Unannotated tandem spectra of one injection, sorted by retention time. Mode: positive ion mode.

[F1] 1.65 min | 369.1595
[93.0358,2]
[95.0155,2]
[105.0397,4]
[107.0570,2]
[109.0331,3]
[119.0560,2]
[121.0729,4]
[125.0317,2]
[131.0588,3]
[133.0751,5]
[134.0795,3]
[135.0556,2]
[141.0661,2]
[144.0665,2]
[145.0762,2]
[149.0719,2]
[157.0773,2]
[159.0549,2]
[161.0718,3]
[163.0529,2]
[165.0696,2]
[173.0733,2]
[173.1101,2]
[175.0874,2]
[191.0876,2]
[355.1756,2]
[367.1463,4]
[369.1588,100]

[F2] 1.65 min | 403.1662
[105.0392,11]
[119.0577,12]
[131.0590,13]
[135.0543,11]
[149.0372,11]
[177.0659,9]
[196.0729,9]
[203.0510,20]
[257.0611,10]
[287.1132,14]
[303.1089,29]
[304.1104,13]
[313.1298,12]
[317.1219,18]
[326.1382,11]
[327.1508,13]
[343.1777,9]
[344.1492,11]
[353.1620,20]
[357.1546,9]
[359.1753,9]
[369.1584,100]
[370.1725,16]
[371.1387,16]
[371.1814,9]
[401.1516,12]
[401.1863,27]
[403.1653,53]

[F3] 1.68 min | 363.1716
[105.0385,33]
[107.0550,49]
[109.0341,44]
[119.0572,60]
[121.0365,32]
[125.0684,37]
[131.0576,44]
[133.0743,32]
[135.0533,54]
[137.0328,56]
[137.0690,44]
[143.0588,51]
[147.0531,41]
[151.0503,35]
[155.0619,33]
[157.0773,46]
[159.0933,35]
[163.0507,47]
[165.0673,65]
[171.0932,40]
[175.0522,44]
[175.0891,39]
[177.0695,100]
[195.0963,28]
[203.0868,29]
[217.1032,30]
[361.1876,63]
[361.2254,36]

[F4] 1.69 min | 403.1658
[91.0222,11]
[107.0536,10]
[135.0545,14]
[145.0745,14]
[147.0543,10]
[161.0329,12]
[161.0701,12]
[163.0514,11]
[165.0695,12]
[188.0231,12]
[203.0508,12]
[219.0446,32]
[257.0632,15]
[287.1091,26]
[301.1295,19]
[303.1085,100]
[317.1234,20]
[341.2054,20]
[353.1598,22]
[357.1523,13]
[369.1578,78]
[370.1617,15]
[371.1400,28]
[373.1892,13]
[387.1689,16]
[400.2351,13]
[401.1867,13]
[403.1653,40]

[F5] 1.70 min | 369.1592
[105.0382,4]
[107.0549,4]
[109.0334,4]
[111.0501,4]
[119.0557,5]
[121.0727,6]
[123.0508,4]
[129.0439,4]
[133.0739,5]
[135.0885,5]
[143.0589,4]
[145.0749,4]
[147.0574,4]
[147.0897,5]
[149.0700,5]
[153.0636,4]
[155.0626,4]
[159.0542,4]
[159.0935,5]
[161.0720,7]
[165.0685,5]
[169.0763,4]
[175.0890,6]
[187.0901,5]
[255.1182,5]
[275.1076,4]
[281.1752,4]
[369.1584,100]

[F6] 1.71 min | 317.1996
[91.0207,31]
[93.0364,28]
[95.0160,32]
[105.0387,69]
[107.0549,51]
[119.0565,65]
[121.0717,36]
[131.0588,54]
[133.0738,84]
[135.0533,34]
[143.0595,42]
[145.0751,69]
[147.0545,34]
[147.0909,34]
[149.0713,52]
[156.0694,26]
[157.0774,57]
[159.0920,43]
[161.0719,100]
[161.1088,25]
[169.0774,28]
[171.0939,54]
[173.1098,37]
[175.0895,39]
[177.0676,32]
[183.0943,43]
[187.0911,26]
[197.1116,38]

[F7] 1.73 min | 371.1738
[84.0494,3]
[93.0382,3]
[95.0537,4]
[105.0398,6]
[119.0556,6]
[121.0735,5]
[131.0558,4]
[133.0748,7]
[145.0735,8]
[147.0910,4]
[159.0907,3]
[161.0737,8]
[163.0879,5]
[168.0738,4]
[173.0757,3]
[177.0681,3]
[183.0923,4]
[185.1103,4]
[215.0869,3]
[275.1142,5]
[315.1460,7]
[327.1433,4]
[327.1841,3]
[341.1598,3]
[353.1644,4]
[355.1776,3]
[369.1590,79]
[371.1749,100]

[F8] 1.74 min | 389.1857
[119.0566,3]
[121.0721,4]
[131.0590,3]
[133.0746,6]
[143.0653,3]
[147.0547,8]
[161.0308,3]
[161.0719,4]
[163.0502,4]
[175.0511,5]
[199.0924,4]
[247.1139,3]
[275.1099,7]
[287.1131,4]
[315.1455,3]
[329.1248,5]
[329.1591,4]
[341.1680,5]
[343.1397,8]
[345.1895,4]
[353.1593,5]
[357.1618,7]
[359.1694,5]
[369.1941,9]
[371.1736,5]
[373.1938,4]
[387.1703,38]
[389.1848,100]

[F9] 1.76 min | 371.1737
[79.0209,2]
[91.0212,3]
[93.0371,3]
[95.0537,4]
[105.0401,4]
[107.0548,2]
[109.0348,2]
[117.0401,4]
[119.0559,5]
[121.0729,4]
[131.0588,3]
[133.0732,5]
[135.0510,3]
[143.0593,3]
[145.0735,4]
[147.0897,4]
[159.0918,4]
[161.0721,4]
[163.0524,3]
[169.0743,2]
[173.0746,3]
[177.0711,3]
[180.0761,2]
[197.1126,2]
[315.1530,3]
[355.1786,2]
[369.1582,100]
[371.1739,58]

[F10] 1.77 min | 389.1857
[119.0581,5]
[131.0579,3]
[133.0745,6]
[161.0707,4]
[163.0494,4]
[175.0509,6]
[175.0853,4]
[195.0985,3]
[203.0870,4]
[275.1106,7]
[287.1136,4]
[299.1499,6]
[327.1512,5]
[329.1251,4]
[331.1387,4]
[341.1671,4]
[345.1572,3]
[346.1642,3]
[355.1774,5]
[357.1602,4]
[359.1761,10]
[369.1983,7]
[371.1767,11]
[372.1849,4]
[373.1915,5]
[387.1713,32]
[387.2027,17]
[389.1841,100]

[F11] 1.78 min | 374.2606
[91.0207,8]
[93.0369,11]
[95.0529,8]
[105.0399,12]
[107.0557,16]
[109.0708,8]
[119.0567,14]
[121.0725,13]
[131.0580,11]
[133.0745,15]
[135.0551,9]
[145.0759,14]
[147.0548,7]
[147.0916,10]
[149.0701,8]
[157.0763,8]
[159.0922,8]
[161.0723,15]
[163.0512,12]
[163.0877,8]
[165.0670,8]
[166.0619,11]
[169.0783,11]
[173.1112,7]
[191.0873,11]
[197.1106,7]
[372.1787,20]
[374.2607,100]

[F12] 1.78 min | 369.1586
[93.0374,1]
[105.0377,2]
[109.0714,1]
[123.0127,1]
[123.0519,1]
[131.0604,1]
[135.0533,2]
[137.0697,2]
[145.0739,2]
[147.0571,2]
[147.0938,2]
[149.0705,1]
[151.0475,1]
[157.0771,1]
[159.0547,1]
[161.0717,3]
[165.0687,1]
[169.0805,1]
[173.1080,1]
[175.0914,2]
[177.0679,1]
[187.0868,1]
[195.0947,1]
[199.0916,1]
[205.0619,1]
[337.1300,1]
[367.1465,1]
[369.1584,100]

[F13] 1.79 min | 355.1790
[79.0173,5]
[81.0353,8]
[105.0410,6]
[107.0534,10]
[109.0713,5]
[110.0375,5]
[117.0402,5]
[121.0713,8]
[125.0675,5]
[131.0563,5]
[133.0749,5]
[135.0526,4]
[135.0878,5]
[142.0491,5]
[147.0917,8]
[151.0518,4]
[153.0647,11]
[159.0540,6]
[159.0951,7]
[161.0726,6]
[163.0888,10]
[171.0988,5]
[173.0749,5]
[185.1080,6]
[189.1056,5]
[212.1392,5]
[353.1662,5]
[355.1805,100]

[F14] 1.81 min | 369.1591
[91.0224,2]
[107.0543,3]
[117.0391,2]
[119.0565,2]
[121.0371,2]
[121.0729,2]
[123.0512,3]
[125.0308,2]
[131.0576,2]
[133.0740,4]
[143.0566,2]
[144.0375,2]
[145.0758,4]
[149.0715,2]
[157.0775,3]
[161.0733,5]
[169.0769,3]
[175.0888,3]
[181.0811,2]
[185.1122,2]
[196.1071,3]
[197.1106,2]
[267.0777,2]
[299.1517,2]
[331.1786,2]
[343.1771,2]
[367.1487,2]
[369.1583,100]

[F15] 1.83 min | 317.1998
[91.0213,26]
[93.0368,39]
[95.0167,67]
[105.0393,52]
[107.0558,45]
[109.0348,34]
[119.0567,68]
[121.0735,23]
[123.0515,24]
[131.0582,37]
[133.0744,58]
[135.0534,31]
[137.0697,31]
[143.0587,33]
[145.0757,61]
[147.0557,24]
[147.0904,24]
[149.0709,68]
[157.0776,41]
[159.0927,30]
[161.0716,100]
[163.0874,28]
[165.0673,30]
[169.0780,34]
[171.0939,24]
[173.0731,28]
[175.0895,55]
[197.1121,28]

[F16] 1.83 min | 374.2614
[81.0346,11]
[105.0393,23]
[107.0548,21]
[109.0345,12]
[121.0726,22]
[133.0734,19]
[135.0541,13]
[145.0741,20]
[147.0555,17]
[149.0336,10]
[157.0767,20]
[159.0594,10]
[159.0926,14]
[161.0726,19]
[163.0511,28]
[164.9986,10]
[165.0695,11]
[173.0728,11]
[175.0896,12]
[185.1129,11]
[187.0894,17]
[189.0693,10]
[208.1102,10]
[223.1317,10]
[317.1993,56]
[355.1781,12]
[372.1761,32]
[374.2596,100]

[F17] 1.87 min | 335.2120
[81.0348,40]
[91.0206,40]
[93.0375,62]
[95.0165,49]
[105.0393,68]
[107.0550,100]
[109.0347,46]
[109.0715,38]
[119.0567,85]
[121.0361,37]
[121.0734,50]
[123.0514,51]
[131.0577,49]
[133.0743,89]
[135.0531,43]
[137.0700,41]
[143.0592,52]
[145.0766,89]
[149.0710,77]
[157.0778,64]
[159.0923,62]
[161.0723,88]
[163.0887,41]
[165.0680,49]
[171.0933,42]
[173.0738,49]
[175.0886,74]
[183.0958,49]

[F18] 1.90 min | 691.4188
[339.1812,4]
[341.1977,7]
[343.1786,3]
[355.1773,13]
[356.1800,4]
[357.1599,26]
[357.1946,100]
[358.1624,4]
[358.1971,20]
[359.1758,10]
[359.2042,7]
[361.1951,2]
[371.1761,7]
[372.1754,6]
[373.1903,13]
[374.1933,3]
[375.2063,8]

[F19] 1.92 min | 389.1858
[133.0739,6]
[161.0717,6]
[162.9800,5]
[163.0504,7]
[167.0593,5]
[174.1054,5]
[177.0668,86]
[189.0691,5]
[207.0793,21]
[253.1229,5]
[275.1051,6]
[281.1369,5]
[287.1139,7]
[299.1580,7]
[303.1075,5]
[315.1454,8]
[329.1224,7]
[341.1649,9]
[343.1388,9]
[355.1793,6]
[357.1554,9]
[359.1723,8]
[369.1567,4]
[369.1957,6]
[371.1767,10]
[373.1867,6]
[387.1692,40]
[389.1874,100]

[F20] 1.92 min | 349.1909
[91.0206,45]
[93.0376,52]
[95.0167,48]
[105.0393,65]
[107.0550,66]
[109.0353,57]
[119.0572,66]
[121.0359,55]
[121.0724,61]
[125.0678,44]
[131.0584,45]
[133.0742,85]
[135.0542,100]
[143.0592,68]
[145.0764,96]
[147.0554,39]
[149.0702,65]
[157.0773,92]
[159.0575,41]
[159.0930,55]
[161.0731,58]
[165.0673,45]
[169.0777,40]
[173.0749,55]
[175.0894,65]
[177.0695,95]
[185.0742,39]
[199.1271,38]

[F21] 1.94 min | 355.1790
[81.0357,6]
[99.0117,5]
[105.0389,6]
[107.0541,12]
[119.0556,11]
[121.0724,7]
[125.0311,6]
[133.0707,6]
[137.0352,6]
[137.0702,5]
[143.0587,9]
[145.0769,9]
[146.0790,5]
[147.0927,5]
[149.0704,7]
[153.0684,7]
[161.0732,5]
[168.0467,5]
[169.0737,5]
[171.0940,7]
[174.0822,7]
[183.0957,10]
[187.0871,7]
[197.1109,4]
[275.1118,9]
[299.1802,5]
[353.1580,6]
[355.1801,100]

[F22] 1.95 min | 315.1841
[91.0203,35]
[93.0377,41]
[95.0528,35]
[105.0393,92]
[107.0549,69]
[119.0563,96]
[121.0731,59]
[123.0527,42]
[131.0582,47]
[133.0747,83]
[135.0537,60]
[143.0595,83]
[145.0760,100]
[147.0563,38]
[147.0914,35]
[149.0712,79]
[157.0773,79]
[159.0937,51]
[161.0724,96]
[169.0781,54]
[171.0935,34]
[173.0736,36]
[175.0894,34]
[177.0695,46]
[183.0971,36]
[187.0911,52]
[197.1122,48]
[199.0919,35]

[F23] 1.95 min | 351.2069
[105.0396,57]
[107.0562,53]
[119.0564,66]
[121.0719,53]
[123.0521,56]
[125.0679,44]
[131.0578,67]
[133.0746,74]
[135.0538,88]
[137.0696,43]
[143.0597,53]
[145.0755,100]
[147.0553,40]
[147.0910,53]
[149.0712,94]
[157.0768,72]
[159.0925,55]
[161.0718,90]
[163.0902,44]
[169.0787,45]
[171.0952,58]
[173.0747,46]
[175.0888,79]
[177.0695,94]
[183.0953,51]
[185.1095,43]
[297.1738,57]
[315.1843,44]

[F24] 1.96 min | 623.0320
[269.9233,4]
[289.9299,6]
[290.9141,5]
[329.9473,4]
[331.9422,8]
[351.9505,8]
[393.9626,13]
[413.9715,9]
[415.9662,14]
[455.9812,14]
[457.9761,4]
[475.9895,16]
[477.9849,31]
[540.0030,84]
[541.0069,8]
[558.0159,27]
[623.0317,100]

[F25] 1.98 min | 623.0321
[289.9304,6]
[331.9428,9]
[351.9485,6]
[393.9641,16]
[413.9695,8]
[415.9660,10]
[455.9833,16]
[457.9753,4]
[475.9901,17]
[477.9870,32]
[478.9841,4]
[540.0038,84]
[541.0076,8]
[558.0145,25]
[559.0175,5]
[623.0308,100]

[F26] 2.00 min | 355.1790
[104.0282,6]
[105.0380,18]
[119.0554,7]
[121.0726,8]
[123.0530,6]
[131.0571,12]
[133.0749,13]
[135.0519,6]
[145.0743,9]
[147.0933,7]
[153.0670,14]
[157.0714,5]
[159.0942,7]
[161.0715,5]
[163.0532,8]
[165.0664,7]
[171.0951,6]
[173.1104,7]
[175.0898,5]
[177.0698,9]
[183.0987,6]
[189.0759,8]
[203.1218,6]
[231.1224,7]
[275.1162,13]
[337.1691,10]
[353.1606,7]
[355.1802,100]

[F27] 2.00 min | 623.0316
[269.9234,4]
[289.9310,5]
[331.9411,7]
[351.9498,6]
[353.9456,4]
[393.9640,16]
[413.9694,11]
[415.9678,10]
[455.9818,14]
[457.9790,5]
[475.9899,18]
[477.9858,31]
[540.0038,86]
[541.0051,8]
[558.0147,28]
[623.0322,100]

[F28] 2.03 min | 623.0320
[289.9320,5]
[331.9444,6]
[351.9498,6]
[353.9483,4]
[393.9635,14]
[413.9717,9]
[415.9641,11]
[455.9814,14]
[457.9786,6]
[475.9894,13]
[477.9869,32]
[540.0040,71]
[541.0056,10]
[558.0137,24]
[623.0311,100]

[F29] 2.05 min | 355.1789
[95.0161,6]
[95.0538,8]
[107.0561,13]
[109.0339,12]
[109.0691,8]
[119.0561,14]
[121.0374,8]
[121.0749,10]
[122.0446,7]
[129.0401,6]
[131.0590,13]
[133.0747,13]
[137.0710,7]
[143.0606,6]
[145.0749,9]
[151.0497,9]
[151.0856,6]
[153.0681,13]
[156.0708,8]
[159.0900,8]
[161.0732,13]
[173.1121,7]
[175.0865,12]
[181.0631,7]
[189.1096,7]
[197.1099,8]
[199.0954,9]
[355.1803,100]

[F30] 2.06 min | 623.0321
[329.9483,4]
[331.9436,8]
[351.9515,5]
[393.9634,16]
[413.9689,8]
[415.9653,10]
[455.9824,12]
[457.9763,4]
[475.9892,16]
[477.9854,26]
[540.0031,73]
[541.0065,8]
[558.0152,24]
[623.0320,100]

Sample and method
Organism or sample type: Sarcophyton trocheliophorum
Instrument: maXis
Setting: West Channel
Extract: dichloromethane-methanol (1:1)
Latitude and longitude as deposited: 7.54 N, 134.47 E
Method: C18 reverse phase, ESI positive, maXis
Material: soft coral crude extract
Dataset: Sarcophyton coral samples from Palau
